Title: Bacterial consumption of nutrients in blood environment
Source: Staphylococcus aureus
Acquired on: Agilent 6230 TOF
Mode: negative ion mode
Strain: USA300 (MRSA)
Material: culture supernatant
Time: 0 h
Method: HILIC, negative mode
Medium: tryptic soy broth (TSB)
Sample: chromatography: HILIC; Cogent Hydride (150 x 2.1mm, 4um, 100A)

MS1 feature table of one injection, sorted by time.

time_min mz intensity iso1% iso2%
11.67 277.070 2.7e4 - -
11.67 402.231 2.5e4 28 -
11.67 375.138 2.3e4 - -
11.67 296.134 2.1e4 - -
11.67 683.403 2.0e4 - -
11.67 190.038 1.9e4 - -
11.67 477.252 1.7e4 - -
11.67 575.294 1.7e4 - -
11.67 522.272 1.6e4 - -
11.67 486.250 1.4e4 - -
11.67 129.975 1.3e4 - -
11.67 509.244 1.2e4 - -
11.67 460.229 1.2e4 - -
11.67 468.220 1.2e4 - -
11.67 655.364 1.1e4 - -
11.67 612.340 1.1e4 - -
11.67 362.133 1.1e4 - -
11.67 552.279 9.5e3 - -
11.67 577.301 8.5e3 - -
11.67 136.986 8.4e3 - -
11.67 596.372 7.9e3 - -
11.67 323.074 7.6e3 - -
11.67 192.035 7.5e3 - -
11.67 423.204 7.5e3 - -
11.67 316.947 7.2e3 - -
11.67 565.242 7.0e3 - -
11.67 65.999 6.8e3 - -
11.67 690.311 6.7e3 - -
11.67 349.059 6.5e3 - -
11.69 546.263 3.8e4 - -
11.69 408.201 3.1e4 - -
11.69 1134.651 2.0e4 72 27
11.69 438.209 1.9e4 - -
11.69 808.398 1.8e4 52 -
11.69 457.276 1.5e4 - -
11.69 443.128 1.4e4 - -
11.69 424.206 1.3e4 - -
11.69 341.216 1.1e4 - -
11.69 598.353 1.1e4 - -
11.69 535.247 1.1e4 - -
11.69 1156.633 1.1e4 66 -
11.69 350.180 9.6e3 - -
11.69 440.208 9.4e3 - -
11.69 576.289 9.0e3 - -
11.69 348.169 8.6e3 - -
11.69 630.332 8.2e3 - -
11.69 350.103 7.9e3 - -
11.69 441.055 6.7e3 - -
11.69 218.961 6.7e3 - -
11.70 312.129 2.5e4 - -
11.70 348.108 2.0e4 - -
11.70 554.300 1.9e4 - -
11.70 473.266 1.6e4 - -
11.70 356.156 1.1e4 - -
11.70 419.161 1.1e4 - -
11.70 615.334 9.8e3 - -
11.70 375.064 9.8e3 - -
11.70 469.212 9.3e3 - -
11.70 533.260 8.7e3 - -
11.70 497.301 8.2e3 - -
11.70 384.213 7.7e3 - -
11.70 111.868 7.2e3 - -
11.70 610.307 6.6e3 - -
11.70 787.435 6.3e3 - -
11.72 526.250 5.3e4 - -
11.72 339.091 4.4e4 - -
11.72 463.285 4.2e4 22 -
11.72 1158.093 3.1e4 36 -
11.72 112.039 3.1e4 - -
11.72 417.163 2.9e4 - -
11.72 314.132 2.8e4 - -
11.72 463.200 2.4e4 - -
11.72 654.364 2.4e4 - -
11.72 506.226 1.9e4 - -
11.72 472.243 1.5e4 - -
11.72 588.330 1.5e4 - -
11.72 650.351 1.5e4 37 -
11.72 508.257 1.4e4 - -
11.72 388.217 1.3e4 - -
11.72 279.068 1.1e4 - -
11.72 419.164 9.8e3 - -
11.72 426.199 9.2e3 - -
11.72 361.073 8.5e3 - -
11.72 262.077 7.5e3 - -
11.72 377.194 7.1e3 - -
11.72 306.918 6.8e3 - -
11.72 540.274 6.4e3 - -
11.74 454.232 4.0e4 30 -
11.74 298.150 3.7e4 20 -
11.74 433.276 2.7e4 28 -
11.74 448.231 1.8e4 - -
11.74 370.145 1.8e4 - -
11.74 476.221 1.6e4 - -
11.74 317.180 1.3e4 - -
11.74 208.932 1.2e4 - -
11.74 301.112 1.1e4 - -
11.74 371.191 1.1e4 - -
11.74 666.294 9.3e3 - -
11.74 589.324 8.0e3 - -
11.74 529.210 7.3e3 - -
